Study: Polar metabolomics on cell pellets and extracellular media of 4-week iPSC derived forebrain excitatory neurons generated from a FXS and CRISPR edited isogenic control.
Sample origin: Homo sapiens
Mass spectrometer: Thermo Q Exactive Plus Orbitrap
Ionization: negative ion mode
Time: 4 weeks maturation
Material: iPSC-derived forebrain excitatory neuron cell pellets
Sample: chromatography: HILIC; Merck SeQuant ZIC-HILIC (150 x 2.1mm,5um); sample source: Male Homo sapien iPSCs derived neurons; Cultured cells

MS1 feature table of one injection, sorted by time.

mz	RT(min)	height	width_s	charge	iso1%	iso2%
131.043	9.84	2.8e5	11	-	-	-
135.038	9.84	2.8e5	27	-	-	-
234.099	9.84	2.7e5	3	-	-	-
221.068	9.84	2.6e5	3	-	-	-
227.105	9.84	2.6e5	4	-	-	-
149.082	9.84	2.6e5	17	-	-	-
119.035	9.84	2.5e5	6	-	-	-
129.029	9.84	2.5e5	10	-	-	-
217.084	9.84	2.5e5	14	-	-	-
239.069	9.84	2.4e5	5	-	-	-
137.054	9.84	2.3e5	23	-	-	-
197.058	9.84	2.3e5	9	-	-	-
106.036	9.84	2.3e5	4	-	-	-
271.095	9.84	2.2e5	14	-	-	-
181.072	9.84	2.2e5	11	-	-	-
231.100	9.84	2.1e5	4	-	-	-
221.104	9.84	2.1e5	3	-	-	-
227.068	9.84	2.1e5	10	-	-	-
215.057	9.84	2.1e5	29	-	-	-
195.067	9.84	2.0e5	9	-	-	-
263.476	9.84	2.0e5	17	-	-	-
281.116	9.84	2.0e5	3	-	-	-
163.050	9.84	2.0e5	22	-	-	-
233.104	9.84	1.9e5	3	-	-	-
167.045	9.84	1.9e5	14	-	-	-
285.111	9.84	1.8e5	11	-	-	-
151.070	9.84	1.7e5	19	-	-	-
123.066	9.84	1.7e5	22	-	-	-
506.992	9.86	2.6e5	16	-	-	-
527.958	9.89	2.6e5	17	1	25	16
241.084	9.91	3.0e5	12	-	-	-
242.105	9.91	2.6e5	10	-	-	-
230.068	9.91	2.5e5	7	-	-	-
109.003	9.91	2.5e5	9	-	-	-
253.084	9.91	2.0e5	12	-	-	-
136.014	9.91	2.0e5	6	-	-	-
220.084	9.91	2.0e5	7	-	-	-
119.043	9.91	1.7e5	10	-	-	-
121.003	9.91	1.7e5	12	-	-	-
117.020	9.94	5.8e5	13	-	-	-
